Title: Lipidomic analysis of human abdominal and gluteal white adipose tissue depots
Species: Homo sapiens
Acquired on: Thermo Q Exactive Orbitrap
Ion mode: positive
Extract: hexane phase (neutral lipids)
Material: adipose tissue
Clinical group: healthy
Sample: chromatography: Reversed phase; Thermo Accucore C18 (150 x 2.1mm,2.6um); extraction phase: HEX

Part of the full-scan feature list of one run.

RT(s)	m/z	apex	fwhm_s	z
1340	865.875	7.6e5	23	-
1340	362.226	4.3e5	63	-
1340	453.327	3.9e5	10	-
1340	452.396	3.6e5	31	-
1340	284.332	3.2e5	53	-
1340	273.168	3.2e5	34	-
1340	313.238	2.9e5	24	-
1340	766.658	2.6e5	21	-
1343	820.777	9.0e5	34	1
1343	874.824	6.4e5	16	1
1343	1071.774	6.2e5	13	-
1343	932.982	5.8e5	11	-
1343	792.710	5.5e5	37	-
1343	797.746	4.3e5	29	-
1343	1020.784	4.3e5	11	-
1343	680.482	3.0e5	24	-
1343	502.375	2.6e5	16	-
1343	584.474	2.4e5	18	-
1345	971.885	7.1e5	16	1
1345	970.881	7.0e5	21	-
1345	993.771	6.3e5	13	1
1345	823.798	5.9e5	13	-
1345	369.126	4.5e5	29	-
1345	286.238	4.5e5	29	-
1345	419.248	3.8e5	26	-
1345	271.228	2.9e5	29	-
1345	768.713	2.5e5	21	-
1345	284.296	2.4e5	21	-
1348	517.431	4.4e5	640	-
1348	419.317	2.9e5	45	-
1348	277.217	2.4e5	16	-
1348	281.248	2.3e5	29	-
1348	738.625	2.3e5	21	-
1348	538.528	2.1e5	16	-
1348	413.267	1.8e5	21	-
1351	848.809	1.4e6	24	1
1351	327.009	3.9e5	31	-
1351	423.201	2.6e5	29	-
1353	263.238	2.5e5	26	-
1356	976.887	8.7e5	18	1
1358	300.290	2.7e5	45	-
1361	618.348	3.8e5	32	-
1361	259.154	3.2e5	121	-
1364	865.769	5.9e5	37	-
1364	508.386	4.4e5	256	-
1366	822.792	1.1e6	13	1
1366	684.491	4.4e5	53	-
1366	601.520	4.2e5	37	-
1372	909.857	8.4e5	16	-
1372	877.982	8.4e5	11	-
1372	950.875	6.3e5	18	-
1374	863.790	8.6e5	11	-
1374	378.249	4.9e5	193	-
1374	312.254	2.1e5	18	-
1380	589.556	8.4e5	29	1
1380	839.751	6.9e5	16	1
1380	968.748	6.1e5	24	-
1380	1087.737	5.0e5	18	1
1380	464.360	4.0e5	196	-
1380	951.882	3.8e5	16	-
1380	256.264	1.6e5	32	-
1382	1019.746	7.6e5	21	1
1382	941.729	6.7e5	21	1
1382	1126.995	6.5e5	37	1
1382	1008.895	5.4e5	24	1
1382	921.790	4.9e5	13	-
1382	796.776	4.2e5	13	-
1382	967.743	3.6e5	11	-
1382	1101.983	3.4e5	42	-
1382	1179.029	2.4e5	21	-
1385	845.801	1.1e6	16	1
1385	564.545	1.0e6	26	-
1385	795.729	5.5e5	372	-
1385	394.354	3.8e5	582	-
1385	961.819	3.2e5	24	-
1385	592.540	3.0e5	29	-
1385	291.254	2.1e5	11	-
1385	585.530	1.5e5	21	-
1385	620.570	1.5e5	16	-
1387	853.738	1.6e6	13	-
1387	853.917	7.0e5	11	-
1387	915.718	7.0e5	11	-
1387	993.731	6.1e5	11	-
1387	1153.014	6.0e5	40	1
1387	1061.722	5.2e5	8	-
1387	792.710	5.0e5	357	-
1387	452.396	3.5e5	595	-
1387	368.426	3.3e5	281	-
1387	523.474	2.9e5	77	-
1387	808.740	2.5e5	161	1
1390	895.774	1.5e6	16	1
1390	516.428	1.1e6	606	-
1390	939.779	9.5e5	24	1
1390	313.274	7.9e5	601	-
1390	591.572	7.5e5	21	1
1390	312.363	6.3e5	648	-
1390	991.793	4.6e5	11	1
1390	943.855	2.8e5	21	-
1390	813.734	2.5e5	13	-
1390	640.588	2.1e5	40	-
